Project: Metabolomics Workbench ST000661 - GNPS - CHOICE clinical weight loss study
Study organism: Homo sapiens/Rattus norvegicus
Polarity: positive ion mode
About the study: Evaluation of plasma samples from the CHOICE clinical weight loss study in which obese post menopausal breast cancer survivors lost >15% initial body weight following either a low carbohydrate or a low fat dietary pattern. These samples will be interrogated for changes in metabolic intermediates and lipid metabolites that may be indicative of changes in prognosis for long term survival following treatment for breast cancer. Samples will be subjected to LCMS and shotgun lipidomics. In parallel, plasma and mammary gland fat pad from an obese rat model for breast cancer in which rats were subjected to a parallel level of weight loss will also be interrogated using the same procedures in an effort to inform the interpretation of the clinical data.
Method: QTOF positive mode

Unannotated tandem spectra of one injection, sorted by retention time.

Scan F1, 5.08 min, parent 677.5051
W, up to 4%:
659.5428 125.0004 675.4174
M, 4 to 15%:
186.0778
S, 15 to 50%:
185.0766
VS, over 50%:
184.0737

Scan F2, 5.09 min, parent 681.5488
W, up to 4%:
433.1506 474.4677 639.3039 331.1307 639.3225 223.0554 492.4832 621.0361 335.1801 453.1228 279.1134 387.1948 622.5264 619.3358
M, 4 to 15%:
509.1853 468.4750 565.2474
S, 15 to 50%:
622.4794 621.3074 498.4847
VS, over 50%:
681.5508

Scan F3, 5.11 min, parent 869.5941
S, 15 to 50%:
184.0734
VS, over 50%:
675.5413

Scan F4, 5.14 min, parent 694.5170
W, up to 4%:
664.9926 654.4082 184.0726 407.2578 448.7872 474.4883 579.5789
M, 4 to 15%:
492.4789 474.4649 662.4662
VS, over 50%:
694.5196 579.5321

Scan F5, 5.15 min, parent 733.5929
W, up to 4%:
715.5521
M, 4 to 15%:
715.5953 675.5831
VS, over 50%:
733.5824 675.5427 184.0734

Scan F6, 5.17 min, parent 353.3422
W, up to 4%:
127.0858 311.0112
M, 4 to 15%:
233.9841 293.0360 195.0383 172.9291 270.1086
S, 15 to 50%:
148.8893 146.8735 69.0741 69.0834
VS, over 50%:
293.0103 232.9835 353.3406

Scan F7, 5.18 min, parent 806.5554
W, up to 4%:
706.4626 550.3494 693.4592 689.4637 660.4601 760.5501 606.4138 537.3412 650.4401 222.0886 621.4350
M, 4 to 15%:
690.4689
S, 15 to 50%:
661.4654 184.0738
VS, over 50%:
806.5555

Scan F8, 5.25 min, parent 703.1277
W, up to 4%:
684.5483 86.0992
M, 4 to 15%:
125.0010
S, 15 to 50%:
185.0768
VS, over 50%:
184.0738

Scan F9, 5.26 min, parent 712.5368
W, up to 4%:
186.0786 500.5089 453.8011 86.0963 460.3529
M, 4 to 15%:
664.4590 518.4909 540.4734 184.0731 683.0071 500.4813
S, 15 to 50%:
701.5591
VS, over 50%:
712.5428

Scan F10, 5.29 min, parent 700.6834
W, up to 4%:
262.2505
M, 4 to 15%:
183.9987
S, 15 to 50%:
602.5132 423.3053
VS, over 50%:
184.0743 641.4718

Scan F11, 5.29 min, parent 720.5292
W, up to 4%:
500.4962 280.2633 461.7931 654.4045 346.0211 320.0007 185.0784 280.2778
M, 4 to 15%:
518.4965 500.4764 691.0016 184.0739
VS, over 50%:
720.5355

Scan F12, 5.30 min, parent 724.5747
W, up to 4%:
722.2485 146.9832
M, 4 to 15%:
540.4752 664.4675
VS, over 50%:
665.4717 541.4789

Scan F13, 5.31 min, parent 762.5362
W, up to 4%:
185.0737 724.5750 704.5848 704.6001
M, 4 to 15%:
219.1774 725.5436 664.4682 724.5560 689.4058 633.3284 732.5211 731.5173 723.5198 702.5026 445.2179 732.5601 665.4577
S, 15 to 50%:
184.0733 444.2324 704.5661 220.1816
VS, over 50%:
704.5266

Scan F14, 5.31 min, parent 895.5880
S, 15 to 50%:
184.0738 895.5876
VS, over 50%:
701.5576

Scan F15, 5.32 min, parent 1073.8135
W, up to 4%:
1070.4380 583.2589
M, 4 to 15%:
1013.5850 1070.8148 724.5482 540.4756
S, 15 to 50%:
664.4608
VS, over 50%:
723.5411 1073.8158

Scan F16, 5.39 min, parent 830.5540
W, up to 4%:
674.4406 634.4075 684.4523 222.0947 550.3408 644.4332 772.5450 631.4230 686.4740 812.0216 771.4911 673.4236 827.9296 784.5345 784.5717 749.5959 723.5374
M, 4 to 15%:
605.4082 685.4590 645.4382
S, 15 to 50%:
184.0734
VS, over 50%:
830.5547

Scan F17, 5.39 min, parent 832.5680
W, up to 4%:
676.4543 716.4764 674.4435 646.4321 687.5049 607.4185 561.3444 185.0758 732.4892 715.4782 676.4855 550.3660 504.2921 289.0571 104.1090 732.4731
M, 4 to 15%:
645.4298 786.5554
S, 15 to 50%:
184.0727 687.4761
VS, over 50%:
832.5693

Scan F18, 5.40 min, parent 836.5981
M, 4 to 15%:
777.4434
S, 15 to 50%:
836.5874 184.0720
VS, over 50%:
778.5361

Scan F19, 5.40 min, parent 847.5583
W, up to 4%:
765.5081 580.3573 574.2562 711.5303 770.5214 606.2883 774.4694 686.3854 664.5760 184.0747 844.8984 789.5227 776.5733 744.4278 837.5484
M, 4 to 15%:
219.1739 770.5029 817.4819 787.5346 787.5005
S, 15 to 50%:
552.3419
VS, over 50%:
847.5546

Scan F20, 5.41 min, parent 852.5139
W, up to 4%:
652.4760 574.2731 693.3600 821.5048 782.8657 712.5493 711.5416 623.4517 616.1784 616.1962 450.3026 707.4394 806.5334 707.5089 607.3273 441.2370
M, 4 to 15%:
627.3876 834.5944 184.0740
VS, over 50%:
852.5144

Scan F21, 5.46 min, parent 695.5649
W, up to 4%:
488.4791 482.4985 506.4943 407.2633 693.3602 580.5835
S, 15 to 50%:
636.4915 580.5375 512.5049
VS, over 50%:
695.5674

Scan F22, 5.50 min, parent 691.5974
M, 4 to 15%:
186.0783 673.5557
S, 15 to 50%:
185.0760
VS, over 50%:
184.0736

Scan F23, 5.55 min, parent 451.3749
W, up to 4%:
59.0831 209.0454
M, 4 to 15%:
151.0715 251.1621 391.3123 390.9656 59.0643 335.2632 165.0939 59.0728
S, 15 to 50%:
195.0359
VS, over 50%:
451.3766

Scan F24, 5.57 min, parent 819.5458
M, 4 to 15%:
625.2353 569.4578
S, 15 to 50%:
162.9545 760.4612 593.4543 462.2026 752.5224 759.3580 185.0832 760.4302 759.5164 551.5167 220.1787
VS, over 50%:
761.5386 184.0727 593.4984 753.5084 737.5719 591.2376

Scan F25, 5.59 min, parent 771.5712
M, 4 to 15%:
184.0923 712.4965 569.4644 311.3169
S, 15 to 50%:
652.4551 752.5358 712.4203
VS, over 50%:
693.4398 588.4813 712.4495 184.0750

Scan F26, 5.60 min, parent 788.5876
W, up to 4%:
729.4419
M, 4 to 15%:
594.4867
S, 15 to 50%:
788.5806 184.0730
VS, over 50%:
730.5371

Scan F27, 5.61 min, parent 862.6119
W, up to 4%:
844.6099 643.4612 802.5328
M, 4 to 15%:
184.0737 520.5069
S, 15 to 50%:
862.6086
VS, over 50%:
804.5510

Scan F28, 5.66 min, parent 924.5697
W, up to 4%:
854.5111 756.5573
M, 4 to 15%:
854.5630
S, 15 to 50%:
924.5654 184.0747
VS, over 50%:
730.5342

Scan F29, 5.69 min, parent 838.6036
W, up to 4%:
578.5193
M, 4 to 15%:
184.0736 778.5182
S, 15 to 50%:
838.5975
VS, over 50%:
780.5508

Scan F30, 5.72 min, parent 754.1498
M, 4 to 15%:
728.5712 125.0186 166.0651
VS, over 50%:
184.0723

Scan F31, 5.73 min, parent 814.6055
W, up to 4%:
609.4886
S, 15 to 50%:
755.4628 631.4714 184.0737
VS, over 50%:
756.5530

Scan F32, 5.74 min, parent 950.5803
M, 4 to 15%:
184.0736
S, 15 to 50%:
950.5828
VS, over 50%:
756.5539

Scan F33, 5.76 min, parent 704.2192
W, up to 4%:
86.0986 701.3487
M, 4 to 15%:
125.0006 685.5624 185.0768
VS, over 50%:
184.0739

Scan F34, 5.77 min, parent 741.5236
W, up to 4%:
558.4653 162.9544 725.5642 600.4978 125.0010 723.5726 722.5534 703.5720 86.0982 682.5081
M, 4 to 15%:
503.2884 444.2164
S, 15 to 50%:
682.4546 184.0730
VS, over 50%:
741.5303

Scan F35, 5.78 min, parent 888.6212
W, up to 4%:
185.0741 703.5608
M, 4 to 15%:
705.5895 703.5892
S, 15 to 50%:
184.0723
VS, over 50%:
830.5685

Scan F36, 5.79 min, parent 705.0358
W, up to 4%:
686.5644 86.0985
M, 4 to 15%:
125.0005
S, 15 to 50%:
185.0765
VS, over 50%:
184.0737

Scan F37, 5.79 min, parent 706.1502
W, up to 4%:
687.5724 704.5777 86.0974
M, 4 to 15%:
186.0773 124.9997
S, 15 to 50%:
185.0761
VS, over 50%:
184.0731

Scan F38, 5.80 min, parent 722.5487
W, up to 4%:
184.0710 264.2691 682.4483 693.0058 280.2669 346.0117 693.0262 656.4312 693.0556 652.4374 638.4290 520.4857 682.4700 308.2959 306.2881 418.2047 371.2656 280.2924
M, 4 to 15%:
520.5093 502.5002 462.7947
VS, over 50%:
722.5499

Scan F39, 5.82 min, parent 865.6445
W, up to 4%:
521.5131 522.5125 523.5176 86.0986 185.0741
M, 4 to 15%:
847.6226 806.5640 794.5619
S, 15 to 50%:
184.0725
VS, over 50%:
807.5706 865.6398

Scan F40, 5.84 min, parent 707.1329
W, up to 4%:
124.9986 187.0837 704.3752 86.0993
M, 4 to 15%:
704.3326
S, 15 to 50%:
185.0759 186.0780
VS, over 50%:
184.0736

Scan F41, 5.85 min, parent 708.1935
M, 4 to 15%:
125.0031
S, 15 to 50%:
186.0805 185.0740 187.0800
VS, over 50%:
184.0719

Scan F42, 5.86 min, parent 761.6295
W, up to 4%:
685.5712
S, 15 to 50%:
184.0737
VS, over 50%:
703.5732

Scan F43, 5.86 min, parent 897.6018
M, 4 to 15%:
897.6014
S, 15 to 50%:
184.0733
VS, over 50%:
703.5717

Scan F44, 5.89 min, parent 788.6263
W, up to 4%:
782.5723 599.5060 502.3237 770.6093 729.4980 361.2788 125.0007 605.5037 730.5378
S, 15 to 50%:
184.0734 647.5008
VS, over 50%:
788.6227

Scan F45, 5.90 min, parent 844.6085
W, up to 4%:
806.5629 520.5092 504.5121 786.5748 786.5927 784.4619 542.3292 252.2757 661.4636 490.4915 564.3107 282.2812 661.4512 185.0762 804.5532
M, 4 to 15%:
264.2680 184.0734 785.4487 502.4987
VS, over 50%:
844.6123

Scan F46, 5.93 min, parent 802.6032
W, up to 4%:
597.4846 146.9814 220.1769 800.0241
M, 4 to 15%:
219.1753
S, 15 to 50%:
619.4678 743.4615 184.0732
VS, over 50%:
744.5512

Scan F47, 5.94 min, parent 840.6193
W, up to 4%:
657.4850
S, 15 to 50%:
184.0737
VS, over 50%:
782.5684

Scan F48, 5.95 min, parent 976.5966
M, 4 to 15%:
184.0728
S, 15 to 50%:
976.5990
VS, over 50%:
782.5641

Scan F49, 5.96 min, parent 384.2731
W, up to 4%:
118.9208 264.2679 180.9584 381.1472 104.1113 240.0296 280.1580 253.1590 266.1656 59.0780 95.0856 93.0700 86.1071 184.0754 322.2475
M, 4 to 15%:
262.2561 222.0202 136.9301
S, 15 to 50%:
375.2679 162.9469
VS, over 50%:
384.2726

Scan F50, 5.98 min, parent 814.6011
W, up to 4%:
771.4920 755.4484 755.4722 599.5044 811.9464 692.5032 86.1008 504.3441 812.0057 754.5659 743.6129 701.2709
M, 4 to 15%:
621.4835 673.5089 745.5240 673.5292 755.5175 804.5348 198.0893
VS, over 50%:
756.5527 184.0740

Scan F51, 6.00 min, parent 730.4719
W, up to 4%:
125.0014 712.5832
M, 4 to 15%:
185.0772
VS, over 50%:
184.0742

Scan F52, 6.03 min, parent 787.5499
W, up to 4%:
186.0799 547.5268 479.3335 86.0973
M, 4 to 15%:
550.3383 729.5851 476.3256
S, 15 to 50%:
184.0748
VS, over 50%:
787.5568

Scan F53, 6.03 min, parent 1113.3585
W, up to 4%:
623.5076
M, 4 to 15%:
828.5335 146.9856
S, 15 to 50%:
769.4813
VS, over 50%:
645.4795

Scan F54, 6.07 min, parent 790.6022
M, 4 to 15%:
649.5530 773.4371 369.3544 550.3260
S, 15 to 50%:
649.5155
VS, over 50%:
732.5534 184.0731

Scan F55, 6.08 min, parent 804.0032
M, 4 to 15%:
125.0064
S, 15 to 50%:
185.0749 782.5520
VS, over 50%:
184.0740

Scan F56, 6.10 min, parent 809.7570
W, up to 4%:
187.0810 125.0007
M, 4 to 15%:
807.0079
S, 15 to 50%:
185.0766 186.0780
VS, over 50%:
184.0738

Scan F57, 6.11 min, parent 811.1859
M, 4 to 15%:
187.0798 809.6017 124.9995 86.0967
S, 15 to 50%:
185.0753 809.5687 186.0794
VS, over 50%:
184.0732

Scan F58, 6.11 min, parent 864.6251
M, 4 to 15%:
864.6169
S, 15 to 50%:
184.0736
VS, over 50%:
806.5667

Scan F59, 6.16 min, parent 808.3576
W, up to 4%:
806.0144
M, 4 to 15%:
782.5654 125.0013 186.0784
S, 15 to 50%:
185.0770
VS, over 50%:
184.0736

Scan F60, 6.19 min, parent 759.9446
W, up to 4%:
86.0987
M, 4 to 15%:
125.0004 757.1639
S, 15 to 50%:
185.0760
VS, over 50%:
184.0735

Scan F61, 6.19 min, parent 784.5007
M, 4 to 15%:
186.0777 782.0809 125.0005
S, 15 to 50%:
185.0764
VS, over 50%:
184.0737

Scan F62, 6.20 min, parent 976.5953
M, 4 to 15%:
185.0754
S, 15 to 50%:
184.0729 976.5930
VS, over 50%:
782.5720

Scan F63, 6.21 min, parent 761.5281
W, up to 4%:
187.0803 125.0000 759.1551
S, 15 to 50%:
185.0768 186.0779
VS, over 50%:
184.0736
